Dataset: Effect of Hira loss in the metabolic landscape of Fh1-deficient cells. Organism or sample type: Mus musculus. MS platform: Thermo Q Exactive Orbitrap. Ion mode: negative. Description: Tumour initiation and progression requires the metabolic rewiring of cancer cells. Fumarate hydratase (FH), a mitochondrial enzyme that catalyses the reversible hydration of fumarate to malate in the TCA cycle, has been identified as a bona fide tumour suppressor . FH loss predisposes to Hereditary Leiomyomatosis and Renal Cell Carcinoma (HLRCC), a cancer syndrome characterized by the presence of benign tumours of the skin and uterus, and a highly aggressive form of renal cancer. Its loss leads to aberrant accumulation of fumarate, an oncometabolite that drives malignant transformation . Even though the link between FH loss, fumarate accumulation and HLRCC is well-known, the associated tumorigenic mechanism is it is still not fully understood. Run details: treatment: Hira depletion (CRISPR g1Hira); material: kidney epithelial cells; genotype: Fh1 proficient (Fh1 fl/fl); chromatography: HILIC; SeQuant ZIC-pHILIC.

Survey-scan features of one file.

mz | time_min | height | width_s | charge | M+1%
360.799 | 17.00 | 1.9e5 | 8 | - | -
298.862 | 17.00 | 1.8e5 | 5 | - | -
386.848 | 17.00 | 1.8e5 | 7 | - | -
447.807 | 17.00 | 1.7e5 | 7 | - | -
390.851 | 17.00 | 1.7e5 | 5 | - | -
406.825 | 17.00 | 1.5e5 | 3 | - | -
100.965 | 17.00 | 1.5e5 | 6 | - | -
594.773 | 17.00 | 1.4e5 | 6 | - | -
177.932 | 17.00 | 1.4e5 | 9 | - | -
262.872 | 17.00 | 8.8e4 | 6 | - | -
96.970 | 17.02 | 1.2e6 | 15 | - | -
320.844 | 17.02 | 1.2e6 | 9 | - | -
238.860 | 17.02 | 3.8e5 | 10 | - | -
119.002 | 17.02 | 3.7e5 | 9 | - | -
466.763 | 17.02 | 3.4e5 | 8 | - | -
202.940 | 17.02 | 3.3e5 | 14 | - | -
442.783 | 17.02 | 3.1e5 | 8 | - | -
156.914 | 17.02 | 2.5e5 | 12 | - | -
480.739 | 17.02 | 2.3e5 | 8 | - | -
586.704 | 17.02 | 2.2e5 | 7 | - | -
506.755 | 17.02 | 1.6e5 | 7 | - | -
626.695 | 17.02 | 1.5e5 | 8 | - | -
564.721 | 17.02 | 1.3e5 | 6 | - | -
179.938 | 17.02 | 1.3e5 | 7 | - | -
402.821 | 17.02 | 1.2e5 | 6 | - | -
183.966 | 17.02 | 1.1e5 | 10 | - | -
184.947 | 17.02 | 9.6e4 | 13 | - | -
240.890 | 17.04 | 3.6e5 | 16 | - | -
292.828 | 17.04 | 2.2e5 | 6 | - | -
420.801 | 17.04 | 2.0e5 | 6 | - | -
336.819 | 17.04 | 1.7e5 | 6 | - | -
256.864 | 17.04 | 1.7e5 | 9 | - | -
201.946 | 17.04 | 1.6e5 | 9 | - | -
346.854 | 17.04 | 1.4e5 | 7 | - | -
118.964 | 17.04 | 1.3e5 | 9 | - | -
196.906 | 17.04 | 1.1e5 | 5 | - | -
206.047 | 17.06 | 2.5e5 | 26 | - | -
136.962 | 17.06 | 1.5e5 | 20 | - | -
200.958 | 17.06 | 9.5e4 | 9 | - | -
174.918 | 17.08 | 3.5e5 | 13 | - | -
116.929 | 17.10 | 1.6e5 | 7 | - | -
134.926 | 17.10 | 1.3e5 | 14 | - | -
266.011 | 17.10 | 9.3e4 | 11 | - | -
93.035 | 17.18 | 9.9e5 | 7 | - | -
167.852 | 17.20 | 1.2e5 | 168 | - | -
134.047 | 17.20 | 1.2e5 | 110 | - | -
125.900 | 17.20 | 1.0e5 | 7 | - | -
78.959 | 17.22 | 2.9e5 | 18 | - | -
169.850 | 17.22 | 1.8e5 | 168 | - | -
101.981 | 17.24 | 1.0e5 | 24 | - | -
266.741 | 17.26 | 9.2e4 | 114 | - | -
76.970 | 17.30 | 2.6e5 | 38 | - | -
78.959 | 17.36 | 2.8e5 | 14 | - | -
139.007 | 17.46 | 4.9e5 | 21 | - | -
93.035 | 17.53 | 1.0e6 | 30 | - | -
444.200 | 17.59 | 1.6e5 | 142 | - | -
264.909 | 17.61 | 1.2e5 | 57 | - | -
505.990 | 17.61 | 9.3e4 | 155 | - | -
146.966 | 17.63 | 2.8e5 | 56 | - | -
78.959 | 17.63 | 2.7e5 | 12 | - | -
94.993 | 17.65 | 5.4e5 | 40 | - | -
96.977 | 17.69 | 1.7e5 | 285 | - | -
139.007 | 17.71 | 5.6e5 | 13 | - | -
194.906 | 17.77 | 8.5e5 | 140 | - | -
195.906 | 17.77 | 1.4e5 | 125 | - | -
80.917 | 17.83 | 2.7e5 | 57 | - | -
78.919 | 17.85 | 2.5e5 | 152 | - | -
76.970 | 17.91 | 2.6e5 | 23 | - | -
232.925 | 17.93 | 1.7e5 | 101 | - | -
100.986 | 17.97 | 1.0e6 | 21 | - | -
93.035 | 17.97 | 9.5e5 | 19 | - | -
94.993 | 17.97 | 6.3e5 | 14 | - | -
140.920 | 17.99 | 1.5e5 | 149 | - | -
78.959 | 18.03 | 2.5e5 | 12 | - | -
154.948 | 18.13 | 3.5e5 | 56 | - | -
174.955 | 18.13 | 1.3e5 | 134 | - | -
173.958 | 18.15 | 2.3e5 | 124 | - | -
80.917 | 18.21 | 2.8e5 | 12 | - | -
142.917 | 18.24 | 1.4e5 | 147 | - | -
156.909 | 18.32 | 1.1e5 | 31 | - | -
154.948 | 18.34 | 3.8e5 | 45 | - | -
103.999 | 18.34 | 2.0e5 | 162 | - | -
93.035 | 18.36 | 9.9e5 | 58 | - | -
94.993 | 18.36 | 6.9e5 | 25 | - | -
195.051 | 18.40 | 1.1e5 | 156 | - | -
100.986 | 18.42 | 6.9e5 | 11 | - | -
174.947 | 18.44 | 1.6e5 | 177 | - | -
87.009 | 18.50 | 2.9e5 | 99 | - | -
130.087 | 18.52 | 4.2e5 | 109 | - | -
80.965 | 18.56 | 2.3e5 | 113 | - | -
85.029 | 18.60 | 2.8e5 | 115 | - | -
129.033 | 18.60 | 1.7e5 | 88 | - | -
76.970 | 18.62 | 2.5e5 | 163 | - | -
94.993 | 18.64 | 7.5e5 | 13 | - | -
80.917 | 18.66 | 2.7e5 | 87 | - | -
139.007 | 18.68 | 9.8e5 | 58 | - | -
116.929 | 18.70 | 6.1e5 | 166 | - | -
78.959 | 18.70 | 2.5e5 | 18 | - | -
170.997 | 18.76 | 1.0e6 | 161 | - | -
147.030 | 18.80 | 4.9e5 | 153 | - | -
